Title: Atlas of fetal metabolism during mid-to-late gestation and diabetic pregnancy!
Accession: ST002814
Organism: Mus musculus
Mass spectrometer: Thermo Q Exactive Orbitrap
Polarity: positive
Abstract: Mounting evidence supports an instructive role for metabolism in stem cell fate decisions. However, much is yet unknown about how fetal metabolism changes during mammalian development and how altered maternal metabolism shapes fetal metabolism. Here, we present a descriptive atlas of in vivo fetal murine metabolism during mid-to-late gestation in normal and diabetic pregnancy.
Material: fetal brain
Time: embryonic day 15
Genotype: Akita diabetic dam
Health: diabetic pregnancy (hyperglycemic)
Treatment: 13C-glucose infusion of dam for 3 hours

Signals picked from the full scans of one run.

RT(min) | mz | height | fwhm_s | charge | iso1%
10.09 | 291.0810 | 5.7e4 | 16 | - | -
10.09 | 710.3608 | 5.5e4 | 57 | - | -
10.09 | 141.1128 | 2.5e4 | 783 | - | -
10.09 | 212.3412 | 2.0e4 | 70 | - | -
10.09 | 439.2087 | 1.9e4 | 23 | - | -
10.09 | 468.2415 | 1.5e4 | 66 | - | -
10.09 | 217.0810 | 1.4e4 | 25 | - | -
10.09 | 170.1281 | 1.1e4 | 99 | - | -
10.09 | 114.0548 | 1.0e4 | 339 | - | -
10.14 | 669.0757 | 2.0e5 | 16 | 1 | 41
10.14 | 172.1154 | 1.4e5 | 92 | 1 | 8
10.14 | 194.1167 | 1.3e5 | 368 | - | -
10.14 | 250.0497 | 1.2e5 | 26 | - | -
10.14 | 238.0368 | 1.2e5 | 19 | - | -
10.14 | 919.2307 | 1.0e5 | 16 | 2 | 94
10.14 | 240.1411 | 6.4e4 | 571 | - | -
10.14 | 824.2430 | 6.3e4 | 16 | 1 | 40
10.14 | 484.1141 | 4.7e4 | 16 | - | -
10.14 | 313.1739 | 4.7e4 | 350 | - | -
10.14 | 257.1479 | 4.5e4 | 183 | - | -
10.14 | 828.0852 | 4.3e4 | 16 | - | -
10.14 | 979.2092 | 3.7e4 | 13 | 1 | 55
10.14 | 709.6452 | 3.6e4 | 48 | - | -
10.14 | 153.2873 | 3.3e4 | 16 | - | -
10.14 | 237.1949 | 3.1e4 | 627 | - | -
10.14 | 320.1074 | 3.1e4 | 13 | - | -
10.14 | 680.4767 | 2.5e4 | 101 | - | -
10.14 | 350.2263 | 2.4e4 | 23 | - | -
10.14 | 624.1409 | 2.1e4 | 16 | - | -
10.14 | 754.1739 | 1.9e4 | 16 | - | -
10.14 | 284.0515 | 1.7e4 | 16 | - | -
10.14 | 313.0625 | 1.6e4 | 16 | - | -
10.14 | 315.1842 | 1.5e4 | 13 | - | -
10.14 | 206.1016 | 1.3e4 | 101 | - | -
10.14 | 218.1490 | 1.3e4 | 22 | - | -
10.14 | 104.0592 | 1.3e4 | 115 | - | -
10.19 | 537.0963 | 1.3e5 | 16 | 2 | 41
10.19 | 930.2205 | 6.7e4 | 16 | 2 | 89
10.19 | 146.1646 | 5.9e4 | 19 | - | -
10.19 | 968.2190 | 4.6e4 | 13 | 2 | 62
10.19 | 212.1357 | 3.8e4 | 26 | - | -
10.19 | 70.5704 | 3.1e4 | 19 | - | -
10.19 | 204.1223 | 2.7e4 | 70 | - | -
10.19 | 246.1324 | 2.5e4 | 135 | - | -
10.19 | 326.0552 | 2.4e4 | 16 | - | -
10.19 | 212.1195 | 2.3e4 | 32 | - | -
10.19 | 632.1303 | 2.2e4 | 13 | - | -
10.19 | 979.7080 | 1.8e4 | 13 | 2 | 111
10.19 | 212.1403 | 1.8e4 | 22 | - | -
10.19 | 207.1234 | 1.7e4 | 118 | - | -
10.19 | 89.1075 | 1.6e4 | 16 | - | -
10.19 | 171.0872 | 1.5e4 | 32 | - | -
10.19 | 274.1750 | 1.5e4 | 16 | - | -
10.19 | 229.1983 | 1.2e4 | 126 | - | -
10.19 | 201.1115 | 1.2e4 | 83 | - | -
10.19 | 942.2113 | 1.2e4 | 13 | - | -
10.19 | 242.1566 | 1.0e4 | 518 | - | -
10.19 | 198.1227 | 1.0e4 | 42 | - | -
10.19 | 118.0999 | 1.0e4 | 128 | - | -
10.19 | 142.1221 | 8.9e3 | 186 | - | -
10.25 | 277.1015 | 8.6e4 | 16 | - | -
10.25 | 590.0864 | 8.4e4 | 16 | 1 | 18
10.25 | 355.0170 | 7.6e4 | 19 | - | -
10.25 | 382.1984 | 7.1e4 | 32 | - | -
10.25 | 651.1101 | 6.3e4 | 23 | 1 | 35
10.25 | 746.0941 | 6.2e4 | 19 | 1 | 22
10.25 | 556.1354 | 5.3e4 | 16 | - | -
10.25 | 188.1148 | 5.2e4 | 16 | - | -
10.25 | 657.1196 | 3.6e4 | 26 | - | -
10.25 | 372.0436 | 3.6e4 | 13 | - | -
10.25 | 278.5712 | 1.7e4 | 13 | - | -
10.25 | 202.1064 | 1.2e4 | 121 | - | -
10.25 | 211.8457 | 9.9e3 | 26 | - | -
10.25 | 185.1165 | 9.4e3 | 130 | - | -
10.30 | 612.1243 | 1.1e5 | 19 | - | -
10.30 | 104.0945 | 9.6e4 | 23 | - | -
10.30 | 104.0780 | 7.2e4 | 19 | - | -
10.30 | 301.1508 | 6.2e4 | 16 | - | -
10.30 | 375.2217 | 3.7e4 | 13 | - | -
10.30 | 775.2083 | 3.6e4 | 33 | - | -
10.30 | 206.1513 | 2.7e4 | 26 | - | -
10.30 | 306.0920 | 1.1e4 | 13 | - | -
10.35 | 104.1181 | 1.8e5 | 13 | 1 | 6
10.35 | 273.1464 | 1.1e5 | 23 | 1 | 9
10.35 | 733.1047 | 1.0e5 | 16 | 1 | 32
10.35 | 104.0790 | 7.8e4 | 37 | - | -
10.35 | 104.1357 | 6.4e4 | 20 | - | -
10.35 | 104.0994 | 6.0e4 | 20 | - | -
10.35 | 245.0756 | 5.7e4 | 13 | - | -
10.35 | 388.1075 | 5.4e4 | 19 | 2 | 29
10.35 | 204.1465 | 3.7e4 | 23 | - | -
10.35 | 300.1905 | 2.0e4 | 19 | - | -
10.35 | 148.0961 | 2.0e4 | 73 | - | -
10.35 | 285.0680 | 1.5e4 | 16 | - | -
10.41 | 104.1098 | 1.8e5 | 16 | - | -
10.41 | 104.1106 | 1.4e5 | 20 | - | -
10.41 | 248.0751 | 1.1e5 | 16 | - | -
10.41 | 104.1350 | 7.2e4 | 30 | - | -
10.41 | 249.0704 | 5.3e4 | 20 | - | -
10.41 | 104.1023 | 4.1e4 | 23 | - | -
